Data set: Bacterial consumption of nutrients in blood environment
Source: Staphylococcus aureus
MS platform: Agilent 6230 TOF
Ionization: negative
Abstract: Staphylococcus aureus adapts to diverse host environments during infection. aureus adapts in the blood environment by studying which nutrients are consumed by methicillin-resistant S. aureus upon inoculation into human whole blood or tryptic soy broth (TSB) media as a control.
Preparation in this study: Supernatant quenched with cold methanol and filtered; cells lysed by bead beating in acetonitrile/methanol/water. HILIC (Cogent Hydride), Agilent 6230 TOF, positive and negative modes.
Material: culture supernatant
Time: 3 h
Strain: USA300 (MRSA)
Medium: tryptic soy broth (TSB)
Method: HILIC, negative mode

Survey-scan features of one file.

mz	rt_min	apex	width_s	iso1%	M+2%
1135.880	5.31	1.4e4	5	31	-
391.106	5.31	1.4e4	4	-	-
896.381	5.31	1.4e4	7	-	-
964.369	5.31	1.3e4	6	-	-
1032.357	5.31	1.1e4	8	-	-
459.093	5.31	1.0e4	5	-	-
701.312	5.31	9.9e3	8	49	-
428.113	5.31	9.4e3	11	-	-
1101.885	5.31	8.4e3	5	-	-
527.079	5.31	8.0e3	4	-	-
1169.872	5.31	7.2e3	5	-	-
761.948	5.31	6.5e3	4	-	-
496.101	5.31	6.3e3	9	-	-
244.129	5.33	3.4e4	8	-	-
633.324	5.33	2.1e4	6	30	-
360.125	5.33	9.5e3	13	-	-
602.241	5.33	8.4e3	12	36	-
670.227	5.33	7.9e3	12	40	-
215.997	5.33	6.2e3	6	-	-
534.254	5.35	7.8e3	13	-	-
657.386	5.36	9.0e3	42	-	-
929.336	5.36	8.9e3	28	-	-
1099.305	5.36	8.2e3	19	-	-
1065.310	5.36	7.8e3	18	-	-
962.827	5.38	2.3e4	19	-	-
1030.815	5.38	2.1e4	16	-	-
997.322	5.38	8.9e3	22	-	-
1098.803	5.40	1.9e4	16	-	-
895.343	5.40	9.3e3	26	-	-
759.368	5.40	9.3e3	46	-	-
691.380	5.40	8.3e3	48	-	-
827.356	5.41	9.2e3	25	53	-
1167.293	5.43	6.8e3	25	-	-
957.818	5.45	6.9e3	13	45	-
1093.794	5.45	6.3e3	13	-	-
617.154	5.50	2.7e4	12	30	12
685.141	5.50	1.2e4	12	28	-
1025.807	5.50	7.1e3	14	-	-
753.130	5.50	7.0e3	12	-	-
719.860	5.53	6.4e3	16	-	-
185.091	5.55	6.6e3	13	-	-
253.080	5.56	6.2e3	15	-	-
245.130	5.58	6.4e3	12	-	-
1059.345	5.60	8.0e3	13	-	-
441.993	5.61	1.3e4	9	-	-
645.954	5.61	1.3e4	9	-	-
577.966	5.61	1.0e4	12	-	-
821.389	5.61	9.7e3	12	-	-
787.395	5.61	8.4e3	12	-	-
148.060	5.61	7.8e3	11	-	-
685.413	5.61	7.7e3	12	-	-
1161.326	5.61	7.6e3	13	-	-
295.086	5.61	7.2e3	8	-	-
923.847	5.61	6.9e3	6	-	-
102.055	5.63	2.0e4	11	11	-
306.017	5.63	1.8e4	10	-	-
374.005	5.63	1.5e4	10	-	-
713.942	5.63	1.3e4	11	-	-
849.917	5.63	1.1e4	11	-	-
855.383	5.63	1.0e4	12	-	-
305.078	5.63	9.6e3	15	-	-
1025.352	5.63	9.0e3	14	-	-
889.376	5.63	8.5e3	12	-	-
509.981	5.63	8.5e3	10	-	-
1121.867	5.63	7.9e3	11	-	-
1127.333	5.63	7.8e3	13	-	-
719.408	5.63	7.7e3	11	-	-
1037.998	5.63	7.4e3	54	-	-
265.129	5.63	6.7e3	13	-	-
515.178	5.63	6.7e3	13	-	-
171.050	5.63	6.1e3	9	-	-
238.028	5.65	4.0e4	11	9	-
295.139	5.65	3.3e4	10	19	-
781.929	5.65	1.3e4	11	-	-
917.905	5.65	1.0e4	11	-	-
462.110	5.65	8.9e3	20	-	-
985.892	5.65	8.8e3	10	-	-
1053.879	5.65	8.1e3	11	-	-
447.190	5.65	7.3e3	12	-	-
1189.853	5.65	7.2e3	10	-	-
719.873	5.65	6.5e3	6	-	-
258.144	5.66	2.9e4	23	17	-
326.132	5.66	2.2e4	23	18	-
201.980	5.66	2.0e4	11	23	-
220.071	5.66	1.1e4	10	-	-
238.086	5.66	1.1e4	14	-	-
957.363	5.66	9.7e3	12	-	-
991.359	5.66	9.2e3	11	-	-
923.371	5.66	9.1e3	12	-	-
1093.339	5.66	8.0e3	13	-	-
753.401	5.66	7.4e3	13	-	-
889.848	5.66	6.1e3	5	-	-
394.120	5.68	1.6e4	23	-	-
1195.321	5.68	7.1e3	13	-	-
787.847	5.71	9.5e3	60	-	-
719.858	5.71	9.1e3	41	49	-
991.829	5.71	6.7e3	12	-	-
821.839	5.73	9.0e3	37	48	-
1025.806	5.73	7.4e3	26	59	-
1195.777	5.73	6.3e3	20	-	-
918.806	5.75	8.3e3	55	28	35
923.822	5.75	8.0e3	20	-	-
889.828	5.75	7.6e3	29	52	-
685.865	5.76	8.9e3	62	42	-
753.852	5.76	8.0e3	46	-	-
1059.798	5.76	6.7e3	17	64	-
986.796	5.76	6.3e3	74	-	-
216.933	5.78	2.1e4	13	-	-
1161.780	5.78	6.9e3	19	60	-
218.934	5.80	1.7e4	12	-	-
855.838	5.81	8.6e3	44	-	-
461.152	5.81	7.9e3	17	-	-
1127.784	5.81	6.9e3	11	54	-
957.815	5.83	7.5e3	20	45	-
1093.792	5.83	7.4e3	15	-	-
688.959	5.90	7.3e3	14	-	-
824.936	5.90	6.5e3	13	-	-
145.060	5.91	4.5e4	13	9	-
281.035	5.91	2.5e4	14	-	-
349.026	5.91	1.2e4	12	-	-
484.998	5.91	6.8e3	12	-	-
620.973	5.91	6.6e3	15	-	-
213.048	5.93	4.1e4	14	11	-
417.010	5.93	8.1e3	15	-	-
287.085	5.96	1.2e4	13	-	-
270.144	5.96	8.6e3	20	-	-
355.073	5.96	7.5e3	15	-	-
219.097	5.98	2.9e4	13	-	-
325.062	6.01	1.6e4	14	-	-
882.369	6.01	7.7e3	25	-	-
580.260	6.01	7.2e3	19	-	-
257.074	6.03	2.5e4	13	-	-
571.160	6.03	7.3e3	23	-	-
1018.344	6.03	6.4e3	25	-	-
617.877	6.05	7.6e3	73	-	-
1039.865	6.05	7.0e3	22	-	-
848.375	6.05	7.0e3	25	-	-
814.383	6.05	7.0e3	26	-	-
1107.851	6.05	6.3e3	22	-	-
767.913	6.06	1.3e4	22	-	-
903.889	6.06	1.0e4	23	24	-
780.387	6.06	8.6e3	22	-	-
712.399	6.06	7.9e3	23	-	-
563.952	6.06	7.6e3	23	-	-
172.941	6.06	6.7e3	37	-	-
376.903	6.06	6.3e3	53	-	-
551.319	6.08	9.9e3	28	-	-
427.976	6.08	6.7e3	24	-	-
1175.834	6.08	6.3e3	24	-	-
295.140	6.10	3.8e4	27	17	-
435.187	6.10	1.8e4	23	28	-
292.001	6.10	1.8e4	22	-	-
699.926	6.10	1.1e4	22	-	-
359.989	6.10	1.0e4	23	-	-
335.045	6.10	9.0e3	10	-	-
503.171	6.11	2.0e4	20	29	-
835.901	6.11	1.2e4	22	22	-
1138.438	6.11	1.1e4	15	62	-
157.025	6.11	9.5e3	9	-	-
118.050	6.11	8.7e3	20	-	-
312.131	6.11	7.0e3	14	-	-
88.040	6.13	3.7e4	20	-	-
265.129	6.13	9.6e3	29	-	-
631.938	6.13	8.2e3	24	-	-
916.362	6.13	6.5e3	27	-	-
199.068	6.15	3.5e4	17	-	-
226.068	6.15	1.0e4	71	-	-
267.062	6.15	9.0e3	6	-	-
971.876	6.15	8.3e3	21	-	-
403.031	6.15	6.1e3	18	-	-
345.119	6.16	9.7e3	29	-	-
648.854	6.16	8.1e3	69	-	-
187.964	6.18	2.3e4	23	-	-
374.905	6.18	1.7e4	79	-	-
746.394	6.18	8.4e3	23	-	-
268.101	6.18	6.7e3	17	-	-
338.176	6.18	6.3e3	8	-	-
134.046	6.20	2.0e4	28	-	-
86.986	6.20	1.5e4	74	-	-
850.819	6.20	9.6e3	79	-	-
154.974	6.20	8.8e3	87	-	-
251.100	6.20	8.3e3	40	-	-
182.981	6.20	7.8e3	62	-	-
328.111	6.21	3.3e4	22	19	-
646.855	6.21	2.1e4	67	22	-
442.893	6.21	1.8e4	75	-	-
580.866	6.21	1.0e4	37	-	-
186.037	6.21	8.3e3	20	-	-
154.976	6.21	7.4e3	14	-	-
242.101	6.21	6.7e3	74	-	-
578.867	6.23	2.5e4	52	-	-
581.524	6.23	2.3e4	28	46	12
396.099	6.23	2.2e4	24	-	-
510.880	6.23	2.1e4	74	-	-
306.918	6.23	1.8e4	57	-	-
459.325	6.23	1.6e4	201	41	-
505.331	6.23	1.6e4	106	-	-
220.072	6.23	1.4e4	19	-	-
782.831	6.23	1.3e4	81	-	-
403.162	6.23	8.9e3	76	-	-
